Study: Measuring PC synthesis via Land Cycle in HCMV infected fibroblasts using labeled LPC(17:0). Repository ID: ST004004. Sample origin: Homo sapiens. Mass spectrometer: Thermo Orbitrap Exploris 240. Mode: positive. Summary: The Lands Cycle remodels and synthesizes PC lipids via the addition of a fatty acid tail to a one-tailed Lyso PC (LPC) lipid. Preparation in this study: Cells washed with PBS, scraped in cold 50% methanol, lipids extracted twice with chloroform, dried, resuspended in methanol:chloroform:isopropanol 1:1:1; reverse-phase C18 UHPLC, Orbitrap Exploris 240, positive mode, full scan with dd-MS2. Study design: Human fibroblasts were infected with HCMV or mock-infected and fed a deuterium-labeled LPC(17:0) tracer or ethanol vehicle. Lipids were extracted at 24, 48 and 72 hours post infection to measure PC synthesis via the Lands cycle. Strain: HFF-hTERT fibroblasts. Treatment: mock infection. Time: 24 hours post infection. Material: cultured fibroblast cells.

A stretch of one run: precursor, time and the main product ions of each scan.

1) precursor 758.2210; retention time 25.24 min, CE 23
299.0616 100
429.0880 65
503.1073 46
359.0280 38
281.0508 36
415.0365 34
355.0696 31
221.0847 15
239.0953 15
149.0448 11
167.0558 10
341.0185 9
295.1032 8
313.1137 6
527.1506 6
329.9717 6
225.0429 6
398.1664 5
582.9108 5
203.0714 5

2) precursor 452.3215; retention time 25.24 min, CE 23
202.0893 100
78.9722 51
438.4749 44
81.0077 43

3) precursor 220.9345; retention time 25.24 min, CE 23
90.9766 100
129.8725 25

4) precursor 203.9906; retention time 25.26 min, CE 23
203.9904 100
74.0332 14
153.8077 14

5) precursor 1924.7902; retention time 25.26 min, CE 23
707.0527 100
228.9404 99
166.2137 97
341.9810 89
262.1816 84
255.0737 82
292.3867 80
158.1985 79
204.5472 74

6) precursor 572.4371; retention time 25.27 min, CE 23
323.3464 100
200.8254 86
541.7385 85
87.9818 84
542.1599 81
552.0515 79
89.0553 78

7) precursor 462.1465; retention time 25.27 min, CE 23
423.0464 100
176.8699 83
64.0117 80
256.3157 76

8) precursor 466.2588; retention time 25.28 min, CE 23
88.9784 100
94.9270 75
98.8742 71
252.8307 70

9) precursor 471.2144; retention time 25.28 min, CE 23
471.2152 100
228.9657 83
82.9151 20
337.9258 18
250.7771 18
139.8995 16

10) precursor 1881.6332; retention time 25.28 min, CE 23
228.9627 100
264.3500 31
153.0582 28
156.5262 28
474.4364 27
483.1590 27
184.8711 26
288.7869 26
164.2806 25
275.8188 25
160.5748 25
260.9778 25

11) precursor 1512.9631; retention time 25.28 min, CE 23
228.9608 100
1451.8966 33
351.9075 32
162.0303 31
1014.5879 29
1066.3342 29
298.0761 29
1446.8245 29
875.9185 28
487.1891 28
1072.5277 27
239.2370 27
588.3492 27
594.9484 27
480.4537 26
271.1384 26
201.3569 24

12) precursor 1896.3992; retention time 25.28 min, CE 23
202.0891 100
1546.3268 69
1208.6726 68
1543.7804 66
894.1617 65
1186.9869 60
731.0824 60
165.9441 59
782.0460 58
314.8849 58
310.8778 57
208.0311 54
